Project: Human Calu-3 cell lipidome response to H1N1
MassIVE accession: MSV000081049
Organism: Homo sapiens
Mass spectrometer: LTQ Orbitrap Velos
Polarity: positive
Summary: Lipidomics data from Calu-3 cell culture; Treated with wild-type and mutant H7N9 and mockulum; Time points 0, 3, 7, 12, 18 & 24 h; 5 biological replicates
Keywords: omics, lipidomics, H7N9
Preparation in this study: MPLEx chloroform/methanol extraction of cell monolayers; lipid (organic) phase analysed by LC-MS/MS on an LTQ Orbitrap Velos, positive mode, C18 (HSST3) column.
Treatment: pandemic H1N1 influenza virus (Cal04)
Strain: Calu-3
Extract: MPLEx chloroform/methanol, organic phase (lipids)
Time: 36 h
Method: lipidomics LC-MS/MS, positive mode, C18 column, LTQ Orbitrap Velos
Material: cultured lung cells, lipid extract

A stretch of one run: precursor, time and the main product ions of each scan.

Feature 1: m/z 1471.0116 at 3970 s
{347.347, 18}, {525.414, 21}, {543.751, 21}, {728.060, 18}, {1013.325, 18}, {1107.217, 19}, {1272.809, 18}, {1292.408, 28}, {1346.237, 19}, {1403.197, 20}, {1407.118, 46}, {1431.355, 20}, {1437.897, 100}, {1454.335, 42}

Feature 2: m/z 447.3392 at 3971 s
{141.107, 68}, {167.096, 6}, {195.095, 5}, {219.079, 5}, {289.100, 100}, {289.736, 6}, {307.268, 44}, {320.117, 5}, {398.351, 7}, {404.966, 5}, {429.387, 47}, {430.401, 6}, {431.188, 12}, {438.746, 14}

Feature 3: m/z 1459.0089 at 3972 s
{575.383, 16}, {1082.847, 16}, {1240.779, 16}, {1247.072, 22}, {1271.186, 16}, {1291.073, 17}, {1374.265, 15}, {1395.947, 23}, {1409.504, 17}, {1414.341, 16}, {1422.319, 35}, {1435.205, 100}, {1438.254, 19}, {1440.507, 75}

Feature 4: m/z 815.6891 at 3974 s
{183.998, 100}, {185.058, 6}, {294.915, 2}, {355.052, 3}, {609.513, 4}, {633.630, 2}, {675.664, 5}, {757.557, 2}, {798.844, 19}, {799.625, 5}

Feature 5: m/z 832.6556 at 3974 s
{124.999, 2}, {184.071, 100}, {185.074, 14}, {186.075, 10}, {187.078, 2}, {689.626, 2}, {690.635, 3}, {691.641, 22}

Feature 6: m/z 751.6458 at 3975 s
{95.084, 3}, {184.071, 100}, {185.074, 38}, {186.075, 25}, {353.350, 3}, {362.272, 5}, {387.281, 6}, {388.286, 4}, {390.272, 3}, {530.488, 3}, {653.480, 12}, {654.919, 3}, {674.928, 3}, {689.606, 3}

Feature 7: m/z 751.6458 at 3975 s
{184.009, 100}, {184.994, 46}, {364.325, 54}, {365.363, 50}, {388.343, 26}, {390.321, 48}, {391.330, 52}, {392.230, 27}, {610.524, 29}, {653.618, 78}, {693.532, 26}, {709.605, 69}, {733.587, 82}, {734.595, 52}

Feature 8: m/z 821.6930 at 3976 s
{98.095, 36}, {99.099, 4}, {109.100, 5}, {155.104, 2}, {184.071, 100}, {185.074, 18}, {186.075, 7}, {467.366, 15}, {468.369, 18}, {551.497, 5}, {552.499, 13}, {723.533, 3}, {803.683, 8}, {821.694, 66}

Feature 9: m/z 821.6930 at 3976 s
{184.161, 32}, {467.508, 100}, {468.437, 98}, {539.610, 20}, {552.639, 84}, {565.582, 29}, {675.909, 27}, {723.817, 23}, {734.768, 22}, {737.764, 15}, {762.612, 52}, {803.031, 28}, {803.800, 83}, {804.947, 29}

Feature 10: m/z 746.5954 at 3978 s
{183.999, 100}, {185.050, 13}, {564.659, 3}, {704.529, 3}, {729.285, 3}

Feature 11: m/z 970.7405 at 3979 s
{479.516, 17}, {558.561, 18}, {576.802, 26}, {646.531, 17}, {687.723, 17}, {858.676, 21}, {882.966, 18}, {897.017, 20}, {910.778, 28}, {911.628, 32}, {916.252, 19}, {943.899, 19}, {952.046, 40}, {952.876, 100}

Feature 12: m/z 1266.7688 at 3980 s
{520.822, 16}, {674.766, 20}, {683.205, 17}, {760.427, 23}, {916.768, 19}, {1065.927, 16}, {1067.229, 20}, {1155.065, 20}, {1207.930, 21}, {1231.830, 48}, {1236.263, 35}, {1249.187, 100}, {1250.163, 60}, {1253.898, 27}

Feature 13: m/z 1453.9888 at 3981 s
{575.376, 30}, {576.545, 44}, {577.733, 25}, {603.603, 23}, {604.556, 36}, {849.513, 40}, {850.458, 100}, {851.492, 56}, {852.479, 20}, {876.884, 12}, {877.599, 60}, {878.532, 81}, {879.538, 38}, {1395.706, 13}

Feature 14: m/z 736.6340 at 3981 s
{437.407, 87}, {439.394, 4}, {465.445, 78}, {467.499, 2}, {491.505, 2}, {493.468, 4}, {519.571, 3}, {547.550, 11}, {575.563, 100}, {701.643, 3}, {719.703, 28}

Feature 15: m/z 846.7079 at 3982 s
{509.453, 14}, {548.529, 26}, {549.466, 28}, {590.542, 53}, {591.551, 60}, {593.638, 16}, {594.576, 14}, {705.685, 26}, {706.710, 14}, {721.589, 27}, {764.719, 17}, {828.833, 26}, {829.857, 100}, {830.857, 14}

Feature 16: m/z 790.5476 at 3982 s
{184.007, 82}, {185.995, 14}, {287.071, 10}, {445.678, 14}, {605.489, 100}, {647.689, 19}, {656.951, 12}, {666.654, 19}, {667.796, 10}, {678.637, 20}, {755.960, 11}, {766.053, 10}, {772.641, 24}, {774.152, 17}

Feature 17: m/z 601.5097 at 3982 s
{91.053, 11}, {93.069, 28}, {95.084, 100}, {97.100, 29}, {105.068, 9}, {107.084, 27}, {109.100, 56}, {119.084, 10}, {121.100, 42}, {123.115, 28}, {133.099, 15}, {135.115, 34}, {137.131, 11}, {149.130, 18}

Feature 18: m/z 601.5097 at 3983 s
{135.163, 14}, {149.157, 11}, {163.093, 11}, {175.153, 16}, {177.147, 11}, {191.129, 8}, {245.225, 27}, {263.283, 81}, {319.242, 100}, {320.270, 12}, {321.319, 28}, {527.581, 34}, {545.622, 11}, {592.926, 8}

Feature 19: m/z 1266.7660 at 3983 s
{662.456, 13}, {870.651, 16}, {963.986, 22}, {1146.632, 24}, {1153.703, 21}, {1179.514, 24}, {1180.329, 17}, {1188.931, 13}, {1210.943, 100}, {1212.898, 29}, {1248.566, 27}, {1249.406, 68}, {1250.434, 23}, {1259.665, 13}

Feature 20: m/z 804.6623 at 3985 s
{184.023, 100}, {185.077, 32}, {186.103, 8}, {663.749, 9}, {745.627, 2}, {779.102, 2}, {786.621, 2}, {794.239, 2}

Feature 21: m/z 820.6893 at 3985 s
{98.095, 16}, {184.071, 100}, {185.074, 15}, {186.074, 7}, {467.366, 11}, {551.497, 6}, {802.684, 4}, {820.689, 27}

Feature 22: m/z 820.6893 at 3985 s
{183.920, 20}, {450.943, 21}, {548.591, 15}, {564.450, 31}, {566.591, 25}, {598.802, 15}, {630.680, 15}, {640.801, 27}, {694.441, 25}, {697.611, 29}, {762.698, 17}, {764.806, 21}, {784.783, 23}, {802.791, 100}

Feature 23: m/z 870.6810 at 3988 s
{184.017, 100}, {292.266, 3}, {492.431, 3}, {504.342, 2}, {587.622, 6}, {606.507, 4}, {613.548, 6}, {614.718, 3}, {772.745, 3}, {773.651, 10}, {810.189, 3}, {811.551, 5}, {827.824, 2}, {852.868, 7}

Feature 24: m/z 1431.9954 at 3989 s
{826.498, 27}, {855.452, 42}, {880.421, 29}, {971.405, 28}, {1035.150, 33}, {1205.608, 31}, {1329.313, 30}, {1343.865, 32}, {1356.045, 44}, {1375.724, 38}, {1378.860, 29}, {1414.091, 100}, {1421.049, 46}, {1428.702, 75}

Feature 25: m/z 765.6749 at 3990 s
{167.200, 6}, {255.231, 5}, {266.899, 6}, {344.075, 4}, {461.954, 5}, {481.160, 8}, {546.277, 6}, {619.632, 100}, {620.799, 19}, {641.674, 84}, {642.618, 27}, {667.517, 17}, {723.228, 6}, {748.758, 12}

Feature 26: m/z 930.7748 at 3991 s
{492.208, 6}, {537.685, 8}, {617.640, 7}, {645.707, 7}, {870.157, 11}, {870.933, 16}, {871.706, 7}, {872.828, 100}, {887.795, 8}, {888.964, 7}, {911.238, 12}, {912.462, 14}, {913.062, 18}, {930.786, 74}

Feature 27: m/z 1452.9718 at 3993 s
{95.084, 12}, {97.100, 6}, {109.100, 10}, {121.099, 10}, {135.115, 8}, {176.990, 10}, {195.000, 6}, {256.955, 17}, {265.248, 7}, {274.965, 100}, {575.494, 10}, {576.498, 7}, {603.525, 9}, {604.530, 7}

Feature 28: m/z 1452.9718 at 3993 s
{575.519, 36}, {576.536, 16}, {577.560, 5}, {601.548, 6}, {603.576, 36}, {604.562, 16}, {849.469, 100}, {850.518, 52}, {851.510, 17}, {852.530, 9}, {875.490, 17}, {876.696, 16}, {877.533, 92}, {878.483, 56}

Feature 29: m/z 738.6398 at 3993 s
{109.100, 10}, {127.110, 13}, {437.357, 15}, {438.359, 43}, {439.366, 36}, {440.375, 47}, {441.377, 42}, {463.373, 15}, {464.375, 45}, {465.380, 49}, {466.391, 39}, {467.394, 37}, {576.498, 45}, {577.501, 100}

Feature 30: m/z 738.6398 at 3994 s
{437.432, 12}, {438.392, 30}, {439.399, 44}, {440.412, 46}, {441.399, 36}, {463.429, 13}, {464.412, 29}, {465.435, 42}, {466.436, 41}, {467.427, 33}, {576.563, 52}, {577.543, 100}, {720.723, 9}, {721.664, 29}

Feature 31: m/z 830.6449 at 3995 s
{124.998, 2}, {184.070, 100}, {185.074, 18}, {186.075, 7}, {689.632, 18}

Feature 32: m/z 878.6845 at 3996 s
{184.019, 100}, {592.572, 2}, {604.637, 11}, {695.656, 3}, {737.742, 11}, {818.680, 6}, {819.699, 35}, {820.676, 2}, {835.763, 10}, {860.836, 4}

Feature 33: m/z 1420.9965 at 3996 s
{519.356, 36}, {592.843, 46}, {847.877, 58}, {873.524, 49}, {1136.706, 38}, {1190.973, 41}, {1203.239, 38}, {1255.444, 38}, {1262.228, 63}, {1267.435, 90}, {1358.252, 36}, {1361.509, 73}, {1402.564, 100}, {1403.348, 49}

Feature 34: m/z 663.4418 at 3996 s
{95.084, 3}, {109.100, 2}, {439.197, 19}, {495.259, 100}, {551.320, 47}, {607.381, 8}

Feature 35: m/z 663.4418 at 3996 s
{551.327, 14}, {607.412, 100}

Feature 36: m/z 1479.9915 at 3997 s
{95.084, 21}, {109.100, 10}, {121.100, 10}, {135.115, 7}, {176.989, 11}, {195.000, 6}, {256.954, 20}, {265.248, 6}, {274.965, 100}, {275.968, 9}, {276.970, 6}, {602.513, 8}, {603.520, 10}, {604.529, 10}

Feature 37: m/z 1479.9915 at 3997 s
{601.521, 22}, {602.519, 34}, {603.536, 35}, {604.573, 32}, {605.534, 8}, {857.459, 3}, {858.537, 5}, {859.505, 4}, {860.519, 4}, {875.518, 66}, {876.495, 93}, {877.501, 100}, {878.510, 91}, {879.572, 28}

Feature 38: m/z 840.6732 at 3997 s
{184.008, 46}, {527.570, 13}, {528.621, 9}, {552.320, 7}, {572.110, 8}, {578.632, 9}, {584.457, 15}, {671.762, 14}, {781.673, 100}, {794.495, 6}, {810.619, 26}, {819.116, 9}, {822.858, 14}, {831.772, 16}

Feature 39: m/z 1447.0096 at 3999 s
{320.825, 71}, {573.493, 65}, {663.728, 53}, {874.245, 51}, {996.695, 49}, {1035.794, 49}, {1090.849, 84}, {1255.959, 52}, {1341.213, 56}, {1350.512, 59}, {1355.798, 71}, {1402.794, 100}, {1406.662, 46}, {1417.828, 67}

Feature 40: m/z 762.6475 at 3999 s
{95.084, 17}, {109.100, 17}, {121.100, 9}, {123.115, 7}, {127.110, 20}, {135.115, 8}, {184.070, 100}, {185.074, 12}, {263.233, 11}, {265.248, 10}, {463.371, 47}, {465.387, 52}, {491.402, 7}, {601.510, 38}

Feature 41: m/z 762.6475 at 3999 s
{184.015, 7}, {463.412, 59}, {465.433, 56}, {491.494, 9}, {573.548, 10}, {577.578, 3}, {601.566, 100}, {621.744, 5}, {727.659, 7}, {745.653, 56}

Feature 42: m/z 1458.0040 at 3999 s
{607.501, 74}, {669.015, 55}, {743.036, 41}, {845.598, 37}, {852.469, 50}, {880.968, 38}, {1010.455, 41}, {1127.950, 73}, {1302.947, 61}, {1346.228, 100}, {1353.580, 62}, {1366.080, 38}, {1426.262, 45}, {1439.262, 99}

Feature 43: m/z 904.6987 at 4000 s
{184.117, 100}, {283.342, 20}, {309.208, 27}, {520.213, 22}, {622.278, 23}, {623.385, 28}, {763.901, 29}, {775.698, 28}, {843.981, 22}, {844.683, 83}, {845.940, 50}, {885.960, 29}, {886.918, 32}, {895.347, 30}

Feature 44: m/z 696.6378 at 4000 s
{95.085, 12}, {97.100, 5}, {109.100, 9}, {133.085, 4}, {177.092, 3}, {294.311, 24}, {311.290, 100}, {312.321, 29}, {313.270, 5}, {324.017, 3}, {352.058, 3}, {584.386, 3}, {660.649, 8}, {678.666, 24}

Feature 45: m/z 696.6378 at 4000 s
{311.298, 23}, {313.250, 20}, {395.458, 3}, {423.372, 30}, {425.384, 2}, {660.849, 4}, {661.653, 32}, {678.724, 100}, {679.640, 39}

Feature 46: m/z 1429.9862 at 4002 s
{513.951, 46}, {661.776, 37}, {825.697, 77}, {826.601, 58}, {827.640, 57}, {852.524, 100}, {1011.818, 36}, {1324.287, 35}, {1337.250, 42}, {1382.929, 59}, {1384.004, 96}, {1394.412, 43}, {1411.158, 48}, {1411.994, 39}

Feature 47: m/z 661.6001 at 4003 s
{239.179, 16}, {265.251, 15}, {293.201, 4}, {321.395, 21}, {323.385, 5}, {331.357, 16}, {349.341, 100}, {377.358, 10}, {387.429, 5}, {405.344, 37}, {587.609, 19}, {605.492, 6}, {643.663, 20}, {644.492, 6}

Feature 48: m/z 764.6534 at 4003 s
{95.084, 32}, {109.100, 32}, {127.110, 38}, {135.115, 16}, {184.070, 100}, {185.074, 25}, {265.250, 14}, {463.370, 27}, {464.375, 68}, {465.380, 79}, {466.390, 72}, {467.393, 60}, {602.513, 32}, {603.516, 84}

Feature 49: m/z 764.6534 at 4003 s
{209.172, 10}, {345.162, 12}, {405.286, 11}, {454.836, 9}, {507.619, 11}, {618.527, 15}, {619.630, 94}, {640.711, 23}, {641.757, 100}, {660.714, 15}, {667.830, 25}, {672.476, 21}, {746.266, 31}, {755.448, 9}

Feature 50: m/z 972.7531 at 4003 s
{95.084, 24}, {97.100, 17}, {109.100, 100}, {123.115, 13}, {125.094, 18}, {155.105, 39}, {227.125, 13}, {239.234, 12}, {313.269, 14}, {353.229, 11}, {355.279, 12}, {383.238, 31}, {437.356, 11}, {467.366, 87}

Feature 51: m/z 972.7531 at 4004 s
{353.213, 15}, {465.481, 20}, {467.401, 100}, {609.613, 22}, {688.336, 21}, {699.625, 17}, {796.638, 16}, {812.760, 18}, {912.567, 21}, {913.845, 19}, {938.936, 25}, {953.839, 46}, {954.917, 99}, {955.821, 21}

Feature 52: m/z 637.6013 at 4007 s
{313.310, 23}, {367.387, 4}, {395.355, 15}, {581.292, 3}, {619.653, 100}, {620.643, 2}

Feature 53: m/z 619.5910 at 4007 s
{95.084, 28}, {97.100, 100}, {109.100, 23}, {111.115, 52}, {121.100, 6}, {123.115, 11}, {125.131, 12}, {135.115, 7}, {137.130, 6}, {149.131, 4}, {239.233, 8}, {297.274, 5}, {321.310, 4}, {619.592, 27}

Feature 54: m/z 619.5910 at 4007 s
{135.044, 6}, {149.168, 5}, {163.092, 6}, {165.129, 5}, {205.239, 6}, {225.229, 5}, {247.306, 7}, {261.268, 4}, {281.312, 9}, {309.366, 4}, {345.335, 63}, {363.426, 100}, {377.382, 5}, {379.341, 4}

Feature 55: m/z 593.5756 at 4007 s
{95.084, 45}, {97.100, 33}, {99.116, 18}, {109.100, 32}, {111.115, 14}, {113.131, 10}, {123.115, 23}, {127.147, 6}, {137.131, 9}, {239.233, 20}, {297.275, 13}, {310.306, 20}, {327.333, 10}, {593.577, 100}

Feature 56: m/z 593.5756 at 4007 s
{141.142, 17}, {155.179, 27}, {183.153, 24}, {197.197, 22}, {211.208, 20}, {225.223, 33}, {263.322, 17}, {281.267, 100}, {297.301, 27}, {309.301, 72}, {319.375, 36}, {337.403, 69}, {353.405, 27}, {575.674, 17}

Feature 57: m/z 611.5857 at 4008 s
{230.113, 18}, {238.953, 21}, {313.250, 100}, {397.000, 19}, {410.432, 28}, {418.354, 25}, {422.366, 20}, {470.214, 17}, {471.134, 17}, {529.564, 20}, {553.357, 55}, {567.405, 26}, {593.103, 16}, {594.112, 52}

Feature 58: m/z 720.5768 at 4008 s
{184.017, 100}, {185.043, 7}, {279.030, 5}, {533.521, 7}, {539.387, 5}, {547.328, 4}, {579.470, 7}, {580.314, 11}, {595.672, 5}, {635.546, 6}, {673.613, 5}, {675.705, 4}, {703.171, 18}, {703.814, 5}

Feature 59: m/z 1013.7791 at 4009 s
{390.080, 75}, {565.792, 62}, {615.663, 41}, {760.490, 33}, {884.037, 46}, {908.697, 41}, {925.969, 43}, {927.038, 43}, {951.029, 46}, {952.996, 55}, {954.787, 53}, {994.896, 83}, {996.013, 100}, {996.925, 45}

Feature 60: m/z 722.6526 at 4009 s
{95.084, 3}, {97.100, 3}, {124.999, 3}, {184.070, 100}, {185.074, 28}, {186.075, 15}, {310.306, 5}, {313.277, 3}, {320.326, 3}, {338.337, 3}, {339.284, 10}, {423.377, 9}, {687.609, 3}, {704.682, 3}

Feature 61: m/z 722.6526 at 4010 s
{202.981, 20}, {291.742, 20}, {310.194, 73}, {327.250, 21}, {356.728, 50}, {437.432, 22}, {466.371, 30}, {480.268, 35}, {625.768, 33}, {662.640, 30}, {676.707, 23}, {686.971, 41}, {704.901, 100}, {705.653, 23}

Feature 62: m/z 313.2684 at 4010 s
{95.084, 12}, {97.100, 4}, {103.074, 2}, {109.100, 8}, {111.115, 1}, {117.089, 1}, {123.115, 4}, {125.131, 1}, {137.131, 2}, {151.146, 1}, {221.223, 1}, {239.233, 4}, {257.244, 13}, {313.269, 100}

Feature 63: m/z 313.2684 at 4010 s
{95.122, 16}, {97.103, 8}, {109.104, 25}, {123.141, 16}, {125.083, 8}, {137.083, 14}, {139.139, 3}, {201.227, 3}, {205.104, 3}, {221.207, 13}, {239.188, 90}, {257.211, 100}, {267.210, 3}, {295.212, 9}

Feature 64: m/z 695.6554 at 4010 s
{310.177, 28}, {344.308, 36}, {384.032, 19}, {453.190, 22}, {522.307, 25}, {556.817, 23}, {593.226, 22}, {601.474, 19}, {652.104, 21}, {652.854, 26}, {653.666, 27}, {667.562, 26}, {678.043, 100}, {678.830, 25}

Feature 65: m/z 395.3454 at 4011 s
{95.084, 13}, {97.100, 13}, {107.084, 3}, {109.100, 10}, {111.115, 6}, {121.100, 8}, {123.115, 5}, {135.115, 7}, {137.131, 2}, {139.110, 2}, {149.130, 5}, {303.300, 4}, {321.311, 8}, {395.346, 100}

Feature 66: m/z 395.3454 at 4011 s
{109.131, 26}, {111.106, 38}, {121.134, 20}, {123.014, 18}, {135.014, 62}, {137.173, 19}, {149.117, 19}, {167.128, 16}, {177.107, 20}, {209.182, 14}, {322.320, 18}, {339.377, 17}, {359.364, 17}, {377.430, 100}

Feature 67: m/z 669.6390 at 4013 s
{297.274, 3}, {311.244, 17}, {312.260, 9}, {313.305, 5}, {483.728, 4}, {510.324, 4}, {609.968, 8}, {611.627, 6}, {634.569, 5}, {644.991, 4}, {649.759, 10}, {651.672, 100}, {652.471, 20}, {660.150, 3}

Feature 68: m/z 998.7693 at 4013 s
{95.084, 24}, {97.100, 19}, {109.100, 100}, {121.100, 11}, {123.116, 9}, {125.094, 16}, {137.094, 10}, {155.104, 35}, {227.124, 10}, {229.140, 9}, {265.250, 11}, {383.238, 25}, {493.382, 47}, {998.772, 14}

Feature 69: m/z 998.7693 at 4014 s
{383.289, 62}, {399.297, 16}, {465.425, 42}, {491.396, 34}, {493.507, 100}, {509.450, 23}, {635.587, 27}, {663.804, 20}, {796.716, 30}, {822.704, 28}, {840.766, 29}, {964.843, 36}, {980.235, 19}, {981.061, 41}

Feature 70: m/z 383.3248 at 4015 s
{131.013, 10}, {137.007, 4}, {156.947, 5}, {158.046, 6}, {183.195, 5}, {190.244, 4}, {224.903, 7}, {271.033, 13}, {300.272, 7}, {326.190, 5}, {327.117, 100}, {328.134, 20}, {365.340, 21}, {366.340, 40}

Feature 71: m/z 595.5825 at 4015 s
{95.084, 35}, {97.100, 24}, {99.116, 17}, {109.100, 29}, {111.115, 13}, {113.131, 12}, {123.115, 24}, {239.231, 10}, {240.236, 16}, {297.271, 8}, {298.277, 15}, {316.899, 30}, {400.991, 63}, {595.584, 100}

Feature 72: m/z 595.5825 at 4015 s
{141.072, 26}, {170.115, 17}, {198.230, 16}, {211.228, 17}, {225.174, 22}, {281.332, 28}, {282.264, 64}, {313.301, 20}, {320.195, 29}, {337.400, 30}, {338.388, 100}, {339.354, 14}, {577.648, 34}, {578.506, 18}

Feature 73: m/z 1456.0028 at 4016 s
{550.880, 23}, {576.713, 25}, {577.458, 38}, {834.728, 24}, {850.593, 45}, {851.575, 100}, {852.551, 66}, {876.635, 44}, {877.846, 79}, {879.763, 83}, {880.498, 29}, {1335.002, 38}, {1365.998, 33}, {1423.684, 39}

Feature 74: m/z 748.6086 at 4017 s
{184.022, 100}, {185.081, 12}, {561.622, 3}, {706.672, 3}, {713.811, 4}, {729.952, 3}, {731.714, 12}

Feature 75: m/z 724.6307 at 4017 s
{95.084, 100}, {97.100, 36}, {109.100, 80}, {121.099, 38}, {123.115, 46}, {127.110, 47}, {135.115, 32}, {141.125, 24}, {425.356, 44}, {439.372, 46}, {451.372, 50}, {453.387, 23}, {549.480, 24}, {563.495, 39}

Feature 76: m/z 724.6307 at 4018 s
{311.170, 18}, {364.380, 15}, {426.418, 16}, {440.452, 34}, {485.468, 10}, {626.585, 11}, {627.663, 50}, {659.333, 17}, {665.951, 16}, {666.624, 100}, {668.702, 14}, {680.158, 17}, {682.427, 70}, {707.615, 54}

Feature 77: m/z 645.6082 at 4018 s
{93.069, 5}, {95.084, 41}, {97.100, 100}, {109.100, 31}, {111.115, 55}, {121.100, 14}, {123.115, 18}, {125.131, 12}, {135.115, 12}, {137.131, 8}, {149.130, 7}, {151.146, 6}, {265.248, 5}, {645.606, 22}

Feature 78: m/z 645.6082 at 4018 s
{149.152, 7}, {219.178, 8}, {233.201, 9}, {247.307, 7}, {261.269, 7}, {281.290, 7}, {307.286, 20}, {345.345, 46}, {363.351, 100}, {373.442, 15}, {389.452, 51}, {627.614, 37}, {628.411, 8}, {645.617, 50}

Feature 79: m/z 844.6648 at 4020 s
{184.024, 100}, {185.099, 14}, {400.777, 21}, {450.520, 18}, {545.661, 36}, {546.461, 22}, {593.339, 46}, {647.492, 14}, {705.462, 19}, {720.680, 20}, {746.888, 19}, {785.383, 44}, {788.604, 21}, {826.133, 26}

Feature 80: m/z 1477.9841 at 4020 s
{95.084, 6}, {109.100, 3}, {121.100, 3}, {123.115, 3}, {135.115, 3}, {176.990, 4}, {256.955, 12}, {263.233, 3}, {265.249, 8}, {274.965, 100}, {601.510, 44}, {602.511, 3}, {603.525, 44}, {877.484, 3}

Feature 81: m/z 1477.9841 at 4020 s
{601.558, 38}, {602.570, 5}, {603.588, 34}, {857.529, 5}, {859.612, 5}, {874.889, 5}, {875.566, 100}, {876.593, 19}, {877.514, 88}, {878.344, 4}

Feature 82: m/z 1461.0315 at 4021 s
{818.748, 49}, {850.546, 71}, {863.312, 42}, {882.535, 40}, {884.854, 61}, {902.438, 45}, {924.547, 38}, {1081.697, 42}, {1094.013, 63}, {1162.029, 38}, {1277.932, 38}, {1343.053, 46}, {1389.717, 100}, {1441.798, 43}

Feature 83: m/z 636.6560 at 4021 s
{97.100, 2}, {268.296, 100}, {286.306, 24}, {368.383, 28}, {618.645, 70}, {636.655, 10}

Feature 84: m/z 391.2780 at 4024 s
{111.109, 10}, {113.134, 40}, {149.022, 71}, {202.226, 9}, {209.035, 8}, {235.106, 12}, {249.062, 40}, {271.117, 11}, {279.249, 100}, {293.260, 21}, {319.031, 11}, {373.289, 33}, {374.152, 12}, {379.293, 13}

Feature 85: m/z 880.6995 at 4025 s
{183.997, 100}, {184.961, 14}, {592.457, 25}, {597.607, 16}, {606.467, 18}, {628.245, 18}, {734.397, 16}, {756.683, 12}, {757.600, 25}, {820.756, 21}, {821.588, 98}, {850.672, 22}, {862.828, 43}, {864.127, 13}

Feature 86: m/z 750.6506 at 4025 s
{95.084, 13}, {97.100, 5}, {109.100, 10}, {121.100, 10}, {123.115, 5}, {124.998, 5}, {127.110, 7}, {135.115, 9}, {149.130, 4}, {184.071, 100}, {185.074, 21}, {186.075, 7}, {451.372, 9}, {465.387, 7}

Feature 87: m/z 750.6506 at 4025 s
{183.988, 20}, {364.267, 7}, {390.258, 8}, {437.441, 7}, {451.396, 100}, {453.389, 13}, {465.392, 74}, {479.416, 50}, {493.448, 10}, {507.452, 10}, {561.497, 11}, {575.525, 33}, {589.548, 91}, {733.653, 38}

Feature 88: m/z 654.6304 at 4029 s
{203.181, 5}, {283.264, 4}, {297.281, 5}, {371.135, 7}, {483.284, 5}, {594.566, 8}, {595.599, 8}, {596.477, 9}, {599.129, 5}, {619.582, 53}, {624.263, 5}, {625.689, 8}, {636.602, 72}, {637.579, 100}

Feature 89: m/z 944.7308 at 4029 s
{95.084, 36}, {97.100, 17}, {109.100, 76}, {123.115, 11}, {125.095, 12}, {155.104, 20}, {184.071, 26}, {227.124, 14}, {239.233, 21}, {313.270, 20}, {355.280, 13}, {395.310, 14}, {467.366, 100}, {551.494, 74}

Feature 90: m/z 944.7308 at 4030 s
{467.438, 94}, {483.354, 23}, {547.822, 19}, {551.540, 42}, {641.672, 16}, {646.592, 15}, {671.643, 21}, {734.964, 30}, {825.678, 20}, {884.692, 49}, {885.754, 47}, {901.137, 16}, {908.914, 31}, {926.890, 100}

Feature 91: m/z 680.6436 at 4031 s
{283.259, 3}, {339.382, 2}, {381.175, 2}, {383.396, 3}, {429.423, 3}, {620.374, 3}, {622.689, 7}, {624.536, 7}, {637.031, 3}, {644.886, 5}, {645.730, 26}, {662.707, 100}, {663.599, 50}, {664.529, 4}
